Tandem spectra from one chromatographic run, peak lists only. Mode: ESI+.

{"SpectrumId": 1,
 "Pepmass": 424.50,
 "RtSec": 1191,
 "peak_list": {"271.153": 91.26,"389.339": 94.53,"397.298": 100.00,"401.317": 57.52,"403.324": 58.98,"406.271": 66.85,"413.346": 55.22,"414.330": 50.54,"415.314": 51.90,"419.305": 77.25}}

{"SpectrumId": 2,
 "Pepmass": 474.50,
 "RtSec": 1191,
 "peak_list": {"315.179": 50.78,"403.332": 52.44,"413.338": 55.76,"431.348": 62.35,"441.322": 86.67,"445.327": 80.91,"447.343": 79.98,"458.345": 62.84,"463.343": 100.00,"465.355": 82.47}}

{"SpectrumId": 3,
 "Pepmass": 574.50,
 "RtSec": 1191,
 "peak_list": {"550.383": 89.55,"550.624": 41.16,"551.385": 71.04,"559.468": 39.14,"562.324": 86.82,"563.331": 39.82,"567.327": 100.00,"568.325": 25.42,"571.338": 31.20,"572.353": 28.25}}

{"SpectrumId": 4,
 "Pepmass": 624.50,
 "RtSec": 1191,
 "peak_list": {"355.071": 40.94,"610.188": 63.04,"611.187": 31.25,"611.358": 100.00,"612.180": 36.84,"612.356": 49.61,"615.432": 46.68,"617.452": 72.27,"619.480": 69.48,"620.483": 32.96}}

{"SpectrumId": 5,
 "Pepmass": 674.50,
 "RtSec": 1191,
 "peak_list": {"157.120": 14.83,"184.073": 9.14,"639.463": 13.35,"655.381": 21.39,"656.493": 100.00,"657.496": 44.65,"658.496": 14.07,"661.447": 15.15,"663.426": 10.16,"666.466": 11.41}}

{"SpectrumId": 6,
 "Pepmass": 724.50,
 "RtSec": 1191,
 "peak_list": {"184.072": 85.50,"682.452": 9.41,"703.426": 9.74,"703.575": 100.00,"704.570": 43.68,"705.450": 11.94,"705.576": 17.75,"713.402": 8.84,"715.471": 8.53,"722.497": 29.57}}

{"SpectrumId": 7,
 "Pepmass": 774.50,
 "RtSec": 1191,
 "peak_list": {"184.072": 91.60,"753.478": 66.55,"754.486": 48.49,"756.549": 100.00,"758.211": 49.51,"758.561": 31.49,"759.495": 40.04,"759.996": 34.91,"767.542": 31.69,"768.501": 37.50}}

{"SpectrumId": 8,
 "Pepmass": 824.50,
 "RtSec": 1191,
 "peak_list": {"184.072": 47.75,"307.263": 42.38,"803.523": 49.10,"804.024": 46.58,"804.547": 76.17,"806.570": 90.87,"811.525": 44.14,"812.530": 40.65,"818.508": 70.85,"820.592": 100.00}}

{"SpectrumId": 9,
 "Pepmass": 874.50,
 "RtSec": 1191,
 "peak_list": {"854.544": 47.95,"855.530": 62.45,"856.546": 82.52,"858.531": 57.03,"861.577": 52.64,"864.624": 58.25,"868.477": 37.01,"869.566": 58.40,"870.065": 72.12,"870.568": 100.00}}

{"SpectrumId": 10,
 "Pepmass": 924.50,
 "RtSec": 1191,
 "peak_list": {"754.344": 97.12,"768.294": 66.31,"904.587": 85.64,"906.266": 75.00,"909.550": 75.10,"913.524": 65.14,"914.072": 85.84,"914.286": 68.16,"921.996": 100.00,"922.631": 82.32}}

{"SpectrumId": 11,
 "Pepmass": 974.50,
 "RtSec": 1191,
 "peak_list": {"562.323": 76.76,"953.694": 43.77,"954.534": 100.00,"956.542": 42.19,"957.581": 61.43,"958.117": 49.19,"958.545": 54.35,"960.175": 59.77,"962.592": 41.94,"966.670": 53.03}}

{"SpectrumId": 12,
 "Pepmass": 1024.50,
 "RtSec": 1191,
 "peak_list": {"563.210": 80.27,"1001.429": 70.65,"1008.644": 91.85,"1012.665": 66.16,"1013.471": 100.00,"1013.710": 84.33,"1015.528": 76.76,"1017.641": 66.75,"1017.775": 71.24,"1022.609": 92.29}}

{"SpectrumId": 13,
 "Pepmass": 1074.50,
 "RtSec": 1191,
 "peak_list": {"298.343": 88.09,"547.229": 79.98,"1057.487": 76.81,"1059.570": 84.52,"1061.670": 96.53,"1062.901": 84.18,"1063.417": 81.05,"1063.609": 92.63,"1069.630": 100.00,"1070.731": 84.47}}

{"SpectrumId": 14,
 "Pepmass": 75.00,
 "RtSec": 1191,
 "peak_list": {"53.002": 15.30,"53.040": 4.75,"56.048": 3.15,"59.050": 100.00,"60.049": 4.69,"61.029": 10.10,"65.038": 6.82,"69.043": 11.60,"70.064": 8.14,"72.079": 5.52}}

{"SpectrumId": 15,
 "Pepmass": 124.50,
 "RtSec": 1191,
 "peak_list": {"58.064": 55.03,"59.048": 37.16,"65.037": 33.91,"72.081": 14.39,"73.063": 16.82,"77.037": 12.72,"91.052": 13.71,"118.084": 100.00,"121.028": 22.47,"122.093": 17.37}}

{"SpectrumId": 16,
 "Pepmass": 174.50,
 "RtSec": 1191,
 "peak_list": {"73.064": 17.00,"77.036": 21.55,"91.053": 15.93,"93.064": 18.66,"102.089": 18.01,"105.069": 16.42,"135.043": 23.66,"149.022": 57.81,"158.153": 100.00,"163.037": 16.59}}

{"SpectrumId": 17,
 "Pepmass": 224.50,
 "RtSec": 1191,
 "peak_list": {"93.068": 15.62,"133.100": 14.82,"145.099": 16.75,"149.022": 100.00,"159.066": 19.93,"195.123": 14.86,"204.140": 16.55,"205.157": 94.58,"217.106": 14.79,"220.181": 35.89}}

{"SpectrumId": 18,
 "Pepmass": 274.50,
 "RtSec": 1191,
 "peak_list": {"57.070": 4.33,"60.082": 1.47,"74.097": 5.13,"121.031": 2.98,"149.024": 100.00,"150.027": 10.57,"201.048": 1.85,"205.088": 6.26,"221.126": 1.52,"256.304": 3.11}}

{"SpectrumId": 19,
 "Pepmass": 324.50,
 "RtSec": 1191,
 "peak_list": {"147.082": 46.75,"281.249": 100.00,"285.249": 34.69,"300.355": 89.89,"301.143": 55.62,"304.304": 62.40,"307.260": 30.27,"313.237": 33.40,"317.116": 92.63,"321.242": 69.68}}

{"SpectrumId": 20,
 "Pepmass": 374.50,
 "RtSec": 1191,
 "peak_list": {"149.025": 100.00,"163.076": 35.82,"227.131": 75.05,"331.262": 61.77,"333.278": 34.94,"349.277": 43.24,"355.266": 35.06,"358.372": 52.59,"363.295": 33.20,"371.305": 47.51}}

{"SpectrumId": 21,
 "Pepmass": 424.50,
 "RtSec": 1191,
 "peak_list": {"271.153": 68.46,"387.327": 39.70,"389.339": 72.90,"397.294": 100.00,"403.330": 41.55,"406.267": 70.31,"407.332": 33.03,"413.336": 44.46,"414.329": 52.20,"419.297": 45.68}}

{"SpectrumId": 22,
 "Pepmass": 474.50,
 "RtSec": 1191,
 "peak_list": {"391.336": 52.44,"403.332": 38.57,"429.339": 41.70,"431.351": 43.73,"441.321": 75.29,"445.333": 70.90,"447.344": 43.29,"458.346": 52.64,"463.340": 100.00,"465.354": 59.42}}

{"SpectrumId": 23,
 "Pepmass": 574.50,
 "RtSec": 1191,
 "peak_list": {"184.074": 31.98,"550.388": 100.00,"550.634": 47.73,"551.393": 79.64,"559.469": 30.59,"562.327": 66.94,"563.334": 28.47,"567.333": 85.01,"568.337": 32.08,"571.340": 34.13}}

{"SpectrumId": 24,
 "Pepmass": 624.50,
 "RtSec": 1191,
 "peak_list": {"184.074": 34.23,"355.072": 44.41,"609.434": 40.87,"610.189": 76.37,"611.193": 52.05,"611.355": 100.00,"612.359": 39.43,"615.437": 49.85,"617.456": 73.19,"619.483": 62.65}}

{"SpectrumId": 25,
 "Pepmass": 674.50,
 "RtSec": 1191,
 "peak_list": {"157.121": 12.94,"639.465": 9.09,"653.439": 10.42,"655.378": 25.22,"656.493": 100.00,"657.497": 44.34,"658.497": 15.58,"661.434": 22.33,"663.426": 8.72,"666.465": 13.31}}

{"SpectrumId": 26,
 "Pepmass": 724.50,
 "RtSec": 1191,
 "peak_list": {"133.084": 8.89,"184.073": 91.02,"702.542": 12.03,"703.578": 100.00,"704.577": 48.22,"705.449": 7.82,"705.582": 13.16,"709.457": 18.09,"722.508": 17.79,"724.490": 9.74}}

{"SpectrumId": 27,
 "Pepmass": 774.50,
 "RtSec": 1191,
 "peak_list": {"184.073": 100.00,"753.478": 81.40,"754.495": 32.81,"756.557": 49.02,"757.565": 30.86,"758.229": 28.17,"761.222": 32.35,"767.526": 53.76,"768.542": 38.43,"769.518": 38.38}}

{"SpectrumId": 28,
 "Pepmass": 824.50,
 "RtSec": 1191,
 "peak_list": {"307.267": 49.49,"803.521": 100.00,"804.546": 49.93,"806.573": 94.34,"807.559": 64.50,"808.546": 46.83,"811.517": 54.69,"818.524": 77.88,"819.513": 47.12,"820.581": 94.53}}

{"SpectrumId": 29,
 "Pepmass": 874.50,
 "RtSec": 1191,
 "peak_list": {"627.535": 48.90,"851.496": 51.46,"852.509": 45.14,"855.544": 100.00,"857.536": 54.64,"858.535": 79.05,"862.496": 56.05,"869.563": 78.56,"870.059": 73.34,"872.567": 51.95}}

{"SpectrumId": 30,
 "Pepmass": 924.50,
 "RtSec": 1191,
 "peak_list": {"463.318": 43.43,"627.538": 56.74,"902.539": 62.35,"906.652": 38.65,"910.502": 41.58,"911.488": 68.07,"912.639": 46.00,"913.601": 100.00,"914.096": 77.39,"922.681": 48.07}}

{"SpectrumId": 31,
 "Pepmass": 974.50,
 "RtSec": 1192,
 "peak_list": {"952.685": 81.54,"956.537": 54.15,"957.538": 44.17,"958.134": 100.00,"958.606": 64.50,"960.089": 47.51,"966.693": 47.73,"967.674": 45.92,"968.080": 44.36,"971.609": 54.59}}

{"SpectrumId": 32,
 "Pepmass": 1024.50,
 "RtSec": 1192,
 "peak_list": {"562.321": 85.11,"563.214": 93.26,"581.195": 91.31,"1002.277": 77.59,"1002.599": 77.59,"1012.613": 99.41,"1014.039": 63.82,"1014.470": 85.64,"1017.618": 100.00,"1022.612": 68.26}}

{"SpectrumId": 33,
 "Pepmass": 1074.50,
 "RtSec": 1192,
 "peak_list": {"741.534": 67.29,"1054.595": 100.00,"1055.698": 86.72,"1057.615": 80.42,"1061.667": 60.69,"1062.084": 66.89,"1067.448": 67.09,"1067.740": 60.35,"1068.589": 60.74,"1070.602": 74.22}}

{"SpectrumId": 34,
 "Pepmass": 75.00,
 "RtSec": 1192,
 "peak_list": {"53.002": 13.87,"55.056": 3.10,"58.065": 3.20,"58.870": 3.70,"59.050": 100.00,"60.051": 11.94,"60.081": 4.71,"61.029": 5.91,"69.046": 13.46,"70.064": 6.71}}

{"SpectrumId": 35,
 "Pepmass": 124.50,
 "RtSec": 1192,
 "peak_list": {"58.064": 62.40,"59.048": 50.20,"65.037": 44.78,"72.078": 19.84,"73.064": 15.20,"77.037": 17.25,"91.053": 27.29,"118.085": 100.00,"121.027": 32.69,"122.094": 15.95}}

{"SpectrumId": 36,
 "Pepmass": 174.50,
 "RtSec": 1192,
 "peak_list": {"81.067": 13.90,"102.089": 16.88,"105.068": 13.54,"107.047": 16.98,"121.028": 13.35,"135.043": 16.99,"135.106": 17.31,"149.023": 54.39,"158.153": 100.00,"163.038": 13.04}}

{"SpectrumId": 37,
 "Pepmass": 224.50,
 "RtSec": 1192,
 "peak_list": {"91.053": 14.48,"93.068": 15.53,"119.084": 15.61,"149.023": 100.00,"159.065": 19.87,"203.146": 17.59,"205.159": 88.33,"207.164": 20.58,"217.113": 18.53,"220.184": 41.72}}

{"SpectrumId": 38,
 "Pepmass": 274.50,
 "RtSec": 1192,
 "peak_list": {"57.070": 4.10,"71.086": 1.52,"74.096": 4.41,"95.086": 1.71,"121.029": 3.14,"149.024": 100.00,"150.027": 15.26,"205.084": 5.75,"256.302": 4.65,"270.289": 2.38}}

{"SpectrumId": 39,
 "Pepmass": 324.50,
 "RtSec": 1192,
 "peak_list": {"147.081": 61.67,"161.130": 38.45,"281.251": 72.12,"300.353": 97.07,"301.142": 66.70,"304.304": 68.90,"310.311": 42.65,"313.246": 47.39,"317.114": 100.00,"321.244": 58.06}}

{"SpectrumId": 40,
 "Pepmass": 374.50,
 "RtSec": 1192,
 "peak_list": {"149.023": 100.00,"163.074": 46.12,"227.127": 74.90,"331.265": 79.74,"349.272": 43.36,"350.297": 45.70,"355.276": 40.21,"358.365": 67.63,"370.297": 48.17,"371.298": 72.71}}

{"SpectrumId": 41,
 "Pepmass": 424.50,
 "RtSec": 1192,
 "peak_list": {"271.154": 96.19,"371.296": 55.32,"387.326": 57.71,"389.342": 98.68,"397.297": 100.00,"403.323": 67.72,"406.270": 70.70,"407.310": 69.78,"415.310": 50.78,"421.332": 53.03}}

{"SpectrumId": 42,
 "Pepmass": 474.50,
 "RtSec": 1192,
 "peak_list": {"391.339": 37.89,"413.336": 44.70,"429.338": 38.31,"441.323": 61.91,"445.333": 65.23,"447.344": 47.24,"458.345": 46.17,"459.329": 37.43,"463.342": 100.00,"465.354": 59.42}}

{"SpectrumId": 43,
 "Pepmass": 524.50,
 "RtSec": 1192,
 "peak_list": {"184.075": 78.95,"487.304": 70.50,"501.302": 100.00,"502.376": 52.58,"503.327": 95.70,"505.342": 74.39,"506.353": 51.27,"507.348": 49.16,"519.313": 75.40,"521.327": 89.02}}

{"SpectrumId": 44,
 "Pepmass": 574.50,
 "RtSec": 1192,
 "peak_list": {"184.074": 35.33,"550.391": 100.00,"550.626": 49.95,"551.395": 73.54,"552.396": 27.08,"562.332": 59.38,"563.334": 33.62,"567.331": 84.47,"568.334": 31.32,"571.335": 30.86}}

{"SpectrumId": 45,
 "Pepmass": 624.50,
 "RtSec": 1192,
 "peak_list": {"355.071": 66.06,"603.407": 25.85,"605.392": 30.76,"610.183": 100.00,"611.186": 57.08,"611.355": 70.46,"612.186": 45.12,"615.438": 37.57,"617.447": 58.54,"619.487": 67.24}}

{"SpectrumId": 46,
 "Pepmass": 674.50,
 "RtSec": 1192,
 "peak_list": {"157.121": 13.55,"639.460": 11.85,"653.425": 12.05,"655.375": 20.46,"656.495": 100.00,"657.495": 42.53,"658.495": 13.49,"661.431": 17.88,"663.422": 8.37,"666.460": 11.35}}

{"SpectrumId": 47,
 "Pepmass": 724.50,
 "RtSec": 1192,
 "peak_list": {"184.074": 84.96,"682.458": 8.78,"701.571": 11.77,"702.556": 9.36,"703.579": 100.00,"704.579": 66.31,"705.587": 12.30,"709.457": 16.96,"716.430": 8.63,"722.508": 14.87}}

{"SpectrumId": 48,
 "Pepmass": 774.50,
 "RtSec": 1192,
 "peak_list": {"184.074": 99.22,"753.466": 100.00,"754.488": 47.56,"756.554": 78.76,"757.557": 39.40,"758.215": 46.39,"759.520": 44.53,"766.545": 52.25,"767.523": 90.92,"768.515": 53.37}}

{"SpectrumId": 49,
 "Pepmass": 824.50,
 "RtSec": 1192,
 "peak_list": {"307.266": 56.40,"803.528": 100.00,"804.029": 50.54,"804.542": 58.50,"806.565": 87.50,"807.578": 50.68,"811.524": 71.09,"817.517": 62.45,"818.511": 69.63,"820.607": 58.94}}

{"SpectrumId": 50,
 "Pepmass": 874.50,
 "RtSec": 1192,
 "peak_list": {"855.554": 83.98,"857.544": 32.76,"861.560": 38.38,"864.589": 41.65,"867.475": 33.01,"867.576": 40.53,"868.607": 36.21,"869.561": 100.00,"870.068": 45.17,"870.565": 99.12}}

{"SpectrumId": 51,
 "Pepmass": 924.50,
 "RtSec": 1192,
 "peak_list": {"563.200": 58.94,"627.532": 63.87,"902.539": 82.08,"903.049": 65.19,"913.024": 86.38,"913.486": 58.15,"913.586": 78.81,"914.085": 58.11,"921.997": 100.00,"922.644": 67.92}}

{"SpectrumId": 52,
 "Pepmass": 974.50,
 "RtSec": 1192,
 "peak_list": {"952.668": 89.09,"953.565": 63.78,"957.620": 100.00,"958.124": 68.10,"960.126": 67.72,"963.522": 63.97,"965.503": 74.65,"966.702": 72.64,"971.623": 68.41,"972.119": 59.93}}

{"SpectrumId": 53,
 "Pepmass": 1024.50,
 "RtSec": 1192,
 "peak_list": {"547.235": 49.41,"563.208": 92.33,"1001.640": 60.40,"1004.675": 47.17,"1007.678": 45.46,"1010.709": 73.49,"1012.609": 65.09,"1017.628": 100.00,"1018.697": 54.25,"1021.591": 43.46}}

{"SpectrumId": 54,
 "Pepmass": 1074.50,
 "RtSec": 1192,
 "peak_list": {"563.216": 62.16,"1055.761": 55.66,"1061.670": 79.05,"1064.661": 73.34,"1066.645": 70.41,"1066.760": 76.12,"1067.652": 100.00,"1068.509": 52.73,"1068.958": 91.65,"1070.776": 70.95}}

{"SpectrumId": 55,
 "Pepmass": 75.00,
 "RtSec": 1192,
 "peak_list": {"53.001": 18.42,"53.039": 5.58,"59.048": 100.00,"60.048": 10.26,"60.082": 6.51,"61.024": 7.17,"61.046": 7.17,"69.043": 13.76,"70.064": 11.02,"72.080": 10.11}}

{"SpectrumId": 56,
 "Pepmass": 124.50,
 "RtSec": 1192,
 "peak_list": {"58.064": 79.83,"59.049": 42.63,"59.071": 21.33,"65.038": 50.29,"72.080": 17.49,"73.063": 25.49,"114.092": 18.33,"118.085": 100.00,"121.026": 33.42,"122.094": 17.22}}

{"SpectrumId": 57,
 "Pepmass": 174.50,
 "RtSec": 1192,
 "peak_list": {"73.066": 30.98,"93.072": 29.74,"102.091": 22.91,"107.050": 27.44,"121.033": 19.93,"135.045": 57.37,"149.024": 87.40,"150.028": 27.86,"158.100": 20.08,"158.155": 100.00}}

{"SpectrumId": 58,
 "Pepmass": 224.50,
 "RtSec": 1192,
 "peak_list": {"91.055": 24.04,"93.072": 19.13,"149.023": 100.00,"159.065": 28.61,"205.160": 63.77,"207.170": 18.79,"209.115": 21.39,"217.112": 20.59,"219.174": 20.64,"220.181": 25.90}}

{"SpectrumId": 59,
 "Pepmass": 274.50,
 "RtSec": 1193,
 "peak_list": {"57.070": 3.62,"74.096": 4.35,"121.028": 4.11,"149.023": 100.00,"150.027": 12.35,"201.047": 2.01,"205.087": 6.30,"256.299": 4.83,"261.224": 1.66,"270.285": 2.66}}

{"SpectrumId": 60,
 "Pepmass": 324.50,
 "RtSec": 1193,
 "peak_list": {"147.079": 35.38,"183.099": 46.31,"281.245": 100.00,"282.247": 30.76,"285.239": 79.98,"300.350": 65.82,"301.140": 40.04,"304.294": 54.35,"317.114": 56.64,"321.237": 74.37}}

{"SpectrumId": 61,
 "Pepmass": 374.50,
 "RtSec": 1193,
 "peak_list": {"149.021": 100.00,"227.127": 84.28,"319.263": 51.17,"331.261": 47.83,"333.279": 41.41,"349.276": 34.03,"350.302": 35.79,"353.271": 33.62,"358.369": 62.74,"371.297": 63.23}}

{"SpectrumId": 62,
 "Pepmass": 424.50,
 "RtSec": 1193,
 "peak_list": {"271.155": 87.11,"371.294": 96.39,"387.328": 64.65,"389.339": 100.00,"397.299": 87.84,"401.313": 60.55,"403.321": 68.16,"406.273": 94.34,"413.338": 93.16,"419.308": 72.75}}

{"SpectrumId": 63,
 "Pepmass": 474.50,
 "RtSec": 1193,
 "peak_list": {"413.337": 41.36,"427.321": 39.60,"429.335": 44.85,"431.348": 41.82,"441.323": 49.58,"445.333": 67.09,"447.344": 47.80,"458.350": 45.39,"463.340": 100.00,"465.357": 55.13}}

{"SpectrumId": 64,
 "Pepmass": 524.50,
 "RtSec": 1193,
 "peak_list": {"184.074": 85.15,"485.348": 45.06,"487.298": 68.32,"501.298": 94.89,"503.327": 100.00,"504.327": 56.56,"505.337": 88.86,"507.348": 51.93,"519.309": 81.24,"521.323": 96.67}}

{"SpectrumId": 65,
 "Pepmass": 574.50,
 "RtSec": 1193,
 "peak_list": {"184.073": 28.54,"550.388": 100.00,"550.627": 48.32,"551.389": 71.63,"559.467": 27.20,"562.328": 46.02,"563.336": 28.49,"567.329": 70.36,"568.328": 31.40,"571.341": 28.17}}

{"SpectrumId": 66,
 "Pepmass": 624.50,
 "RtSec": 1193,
 "peak_list": {"355.070": 56.54,"610.183": 97.31,"611.181": 52.73,"611.351": 100.00,"612.180": 49.07,"613.345": 32.25,"615.437": 50.88,"616.431": 33.25,"617.444": 75.59,"619.484": 66.21}}

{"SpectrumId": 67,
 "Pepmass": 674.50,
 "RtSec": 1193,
 "peak_list": {"157.122": 13.90,"639.469": 14.84,"653.430": 11.38,"655.377": 20.81,"656.492": 100.00,"657.496": 41.28,"658.496": 12.57,"661.431": 17.82,"662.442": 10.57,"666.460": 14.09}}

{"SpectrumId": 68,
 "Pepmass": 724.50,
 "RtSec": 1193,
 "peak_list": {"184.073": 91.06,"701.556": 8.87,"702.567": 8.19,"703.574": 100.00,"704.579": 60.60,"705.584": 8.37,"709.461": 19.40,"715.501": 9.28,"717.560": 8.25,"722.502": 10.58}}

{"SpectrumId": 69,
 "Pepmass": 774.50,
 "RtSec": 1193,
 "peak_list": {"184.073": 91.02,"753.482": 100.00,"754.486": 76.95,"756.554": 68.70,"757.562": 35.72,"758.237": 30.96,"760.518": 28.30,"766.534": 36.47,"767.520": 54.74,"768.554": 28.49}}

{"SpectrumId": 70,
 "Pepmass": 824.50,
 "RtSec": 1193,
 "peak_list": {"184.073": 53.56,"307.258": 55.96,"803.515": 100.00,"804.526": 53.37,"806.561": 92.53,"807.573": 44.02,"810.554": 44.78,"811.515": 50.93,"818.501": 72.56,"820.594": 51.22}}

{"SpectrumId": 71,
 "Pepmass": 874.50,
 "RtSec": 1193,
 "peak_list": {"855.535": 95.17,"856.547": 57.62,"857.533": 52.25,"858.517": 44.60,"859.521": 35.18,"861.570": 32.37,"862.520": 30.88,"869.559": 100.00,"870.062": 39.11,"870.568": 32.64}}

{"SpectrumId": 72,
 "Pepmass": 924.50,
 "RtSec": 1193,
 "peak_list": {"627.529": 53.42,"902.018": 62.11,"904.515": 64.01,"906.668": 100.00,"909.497": 67.92,"911.510": 54.79,"913.607": 89.01,"914.093": 79.64,"915.573": 56.98,"922.659": 98.97}}

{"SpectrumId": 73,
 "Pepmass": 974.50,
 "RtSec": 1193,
 "peak_list": {"951.664": 60.74,"952.659": 100.00,"953.518": 60.60,"954.551": 56.45,"955.541": 62.55,"958.608": 60.94,"964.546": 50.20,"966.688": 92.68,"968.601": 54.83,"969.104": 71.29}}

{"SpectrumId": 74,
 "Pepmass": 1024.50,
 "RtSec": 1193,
 "peak_list": {"547.223": 55.32,"562.329": 63.87,"563.212": 60.25,"1005.618": 38.45,"1007.524": 54.05,"1010.698": 100.00,"1014.492": 50.93,"1016.634": 52.34,"1017.630": 64.99,"1022.606": 77.44}}

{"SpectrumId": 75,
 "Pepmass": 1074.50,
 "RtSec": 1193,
 "peak_list": {"563.219": 66.31,"588.343": 72.17,"1053.590": 99.41,"1055.785": 81.98,"1058.668": 67.87,"1064.625": 73.63,"1064.667": 73.63,"1067.618": 100.00,"1070.779": 70.41,"1071.478": 70.41}}

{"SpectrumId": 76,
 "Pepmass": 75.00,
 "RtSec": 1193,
 "peak_list": {"51.020": 4.82,"53.002": 14.27,"53.037": 6.63,"55.056": 3.51,"56.048": 3.85,"59.050": 100.00,"60.045": 11.52,"61.028": 8.36,"69.045": 30.62,"70.065": 7.94}}

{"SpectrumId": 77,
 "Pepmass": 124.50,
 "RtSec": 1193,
 "peak_list": {"58.065": 70.07,"59.049": 56.40,"59.072": 17.31,"65.039": 56.10,"72.082": 17.40,"91.054": 16.47,"118.086": 100.00,"119.087": 21.95,"121.028": 35.01,"122.095": 18.59}}

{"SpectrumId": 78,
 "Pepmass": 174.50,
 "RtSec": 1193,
 "peak_list": {"77.039": 13.26,"102.092": 23.14,"107.082": 12.98,"135.042": 17.41,"135.103": 15.28,"149.023": 69.24,"150.026": 16.53,"158.096": 14.82,"158.153": 100.00,"163.039": 19.49}}

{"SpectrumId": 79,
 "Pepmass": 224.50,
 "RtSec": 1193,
 "peak_list": {"91.054": 21.28,"93.070": 20.24,"129.066": 21.48,"145.099": 23.21,"149.024": 100.00,"155.074": 19.98,"159.067": 31.42,"205.158": 75.88,"217.107": 22.30,"220.182": 39.79}}

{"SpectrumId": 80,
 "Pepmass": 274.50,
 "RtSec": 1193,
 "peak_list": {"57.069": 4.38,"60.080": 1.45,"74.096": 3.93,"121.027": 3.59,"149.022": 100.00,"150.025": 11.83,"201.047": 2.28,"205.083": 8.51,"256.298": 6.65,"270.280": 1.98}}

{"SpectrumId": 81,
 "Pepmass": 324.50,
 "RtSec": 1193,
 "peak_list": {"147.080": 36.08,"211.206": 42.99,"281.249": 51.76,"282.255": 35.23,"285.243": 100.00,"300.355": 65.72,"301.145": 46.22,"304.304": 58.40,"317.114": 82.81,"321.240": 43.02}}

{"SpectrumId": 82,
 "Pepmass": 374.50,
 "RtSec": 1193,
 "peak_list": {"149.023": 74.76,"227.128": 70.31,"319.261": 43.21,"331.263": 100.00,"333.272": 41.89,"349.280": 43.87,"355.076": 49.17,"358.368": 52.64,"365.261": 39.94,"371.296": 96.24}}

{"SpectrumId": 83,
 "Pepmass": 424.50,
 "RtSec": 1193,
 "peak_list": {"271.154": 47.92,"371.297": 100.00,"387.326": 37.01,"389.327": 82.28,"397.293": 53.47,"406.273": 59.03,"407.332": 40.89,"413.341": 48.19,"414.332": 34.64,"419.319": 50.93}}

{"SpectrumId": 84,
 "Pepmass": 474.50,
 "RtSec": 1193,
 "peak_list": {"429.333": 52.88,"431.352": 49.12,"441.323": 50.49,"445.331": 70.17,"447.342": 67.53,"458.346": 43.29,"459.330": 44.70,"463.339": 100.00,"464.345": 42.38,"465.358": 62.40}}

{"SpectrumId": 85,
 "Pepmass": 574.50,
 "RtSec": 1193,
 "peak_list": {"184.072": 31.98,"550.382": 100.00,"550.624": 44.12,"551.386": 69.04,"552.385": 28.27,"559.465": 29.61,"562.325": 52.29,"567.331": 63.18,"568.333": 34.52,"571.342": 34.62}}

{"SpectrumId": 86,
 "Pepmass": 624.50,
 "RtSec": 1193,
 "peak_list": {"355.073": 72.46,"601.399": 46.51,"610.187": 100.00,"611.191": 49.68,"611.356": 95.56,"612.191": 42.16,"615.442": 72.07,"617.454": 92.77,"618.466": 40.99,"619.485": 87.55}}

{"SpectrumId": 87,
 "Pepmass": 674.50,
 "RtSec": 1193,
 "peak_list": {"157.124": 12.05,"184.073": 13.44,"639.473": 11.04,"653.447": 10.42,"655.382": 19.63,"656.498": 100.00,"657.500": 41.82,"658.501": 16.85,"661.428": 24.00,"666.463": 18.47}}

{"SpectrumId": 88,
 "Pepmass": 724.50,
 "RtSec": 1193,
 "peak_list": {"184.074": 72.02,"701.548": 8.48,"702.543": 13.05,"703.577": 100.00,"704.578": 50.34,"705.446": 11.54,"705.573": 14.37,"709.458": 18.84,"710.454": 11.24,"722.505": 12.99}}

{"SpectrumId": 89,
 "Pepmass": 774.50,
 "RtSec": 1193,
 "peak_list": {"184.072": 100.00,"753.475": 88.53,"754.476": 54.93,"755.496": 48.46,"756.540": 88.33,"758.232": 53.32,"759.225": 42.09,"759.494": 52.20,"767.515": 50.05,"768.515": 42.94}}

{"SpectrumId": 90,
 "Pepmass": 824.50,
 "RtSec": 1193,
 "peak_list": {"184.074": 39.36,"307.264": 60.94,"803.524": 81.49,"804.023": 64.89,"804.542": 79.59,"805.553": 47.34,"806.577": 100.00,"807.572": 49.98,"811.531": 65.92,"820.583": 61.87}}

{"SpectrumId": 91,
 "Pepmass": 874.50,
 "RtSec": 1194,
 "peak_list": {"627.534": 34.11,"854.580": 42.09,"855.549": 79.79,"856.561": 46.36,"858.504": 40.94,"864.646": 41.04,"866.534": 40.11,"867.549": 44.43,"869.558": 100.00,"870.072": 38.04}}

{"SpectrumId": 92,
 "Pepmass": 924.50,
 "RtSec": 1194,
 "peak_list": {"904.483": 56.84,"906.673": 87.16,"908.645": 47.66,"913.582": 100.00,"914.079": 74.90,"916.566": 57.03,"919.499": 55.52,"920.575": 55.62,"922.001": 82.81,"922.675": 98.83}}

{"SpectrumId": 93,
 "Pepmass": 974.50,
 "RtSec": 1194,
 "peak_list": {"562.339": 93.29,"563.222": 64.56,"952.680": 100.00,"953.665": 75.41,"954.533": 64.67,"957.610": 67.80,"958.150": 56.68,"966.690": 68.03,"968.550": 59.64,"971.580": 84.40}}

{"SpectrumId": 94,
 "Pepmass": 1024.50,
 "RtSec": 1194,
 "peak_list": {"563.205": 62.79,"960.147": 44.97,"1001.643": 53.91,"1003.632": 45.87,"1008.507": 53.96,"1010.711": 66.70,"1015.636": 100.00,"1018.654": 85.89,"1021.587": 54.64,"1022.620": 48.63}}

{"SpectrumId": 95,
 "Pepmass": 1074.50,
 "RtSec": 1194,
 "peak_list": {"563.212": 86.43,"1052.763": 100.00,"1053.567": 81.64,"1055.554": 81.74,"1057.746": 99.90,"1061.705": 81.54,"1062.665": 90.62,"1068.105": 72.71,"1068.605": 77.59,"1074.499": 72.90}}

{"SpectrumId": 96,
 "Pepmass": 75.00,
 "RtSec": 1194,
 "peak_list": {"53.002": 5.91,"55.055": 3.50,"59.049": 100.00,"60.045": 8.13,"60.078": 4.12,"61.030": 9.52,"65.037": 3.00,"69.044": 12.48,"70.065": 5.93,"72.079": 4.30}}

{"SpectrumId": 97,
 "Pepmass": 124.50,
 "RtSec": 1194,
 "peak_list": {"58.065": 55.62,"59.049": 50.05,"59.072": 20.13,"65.038": 34.84,"72.080": 24.93,"73.063": 24.16,"91.052": 17.03,"118.086": 100.00,"121.029": 32.62,"122.097": 16.41}}

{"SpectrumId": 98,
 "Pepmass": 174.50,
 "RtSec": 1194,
 "peak_list": {"65.039": 14.12,"73.064": 13.48,"102.091": 17.83,"115.052": 17.16,"133.064": 14.48,"135.044": 24.08,"135.109": 22.01,"149.021": 48.49,"158.154": 100.00,"159.157": 16.27}}

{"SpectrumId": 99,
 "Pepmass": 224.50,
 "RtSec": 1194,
 "peak_list": {"69.069": 16.20,"91.051": 18.14,"133.101": 19.52,"149.022": 100.00,"159.063": 25.00,"205.158": 89.89,"217.102": 19.14,"219.176": 22.58,"220.187": 32.30,"222.119": 19.86}}

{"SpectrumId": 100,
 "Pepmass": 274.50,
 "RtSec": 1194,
 "peak_list": {"57.070": 3.87,"74.097": 3.84,"121.027": 3.68,"149.023": 100.00,"150.026": 10.47,"201.048": 1.92,"205.086": 6.63,"206.092": 1.57,"256.300": 5.90,"270.283": 2.41}}

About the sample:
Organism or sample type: Homo sapiens
Instrument: TripleTOF 5600+
Material: serum
Method: SWATH positive mode
Clinical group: NASH with hepatocellular carcinoma
Project: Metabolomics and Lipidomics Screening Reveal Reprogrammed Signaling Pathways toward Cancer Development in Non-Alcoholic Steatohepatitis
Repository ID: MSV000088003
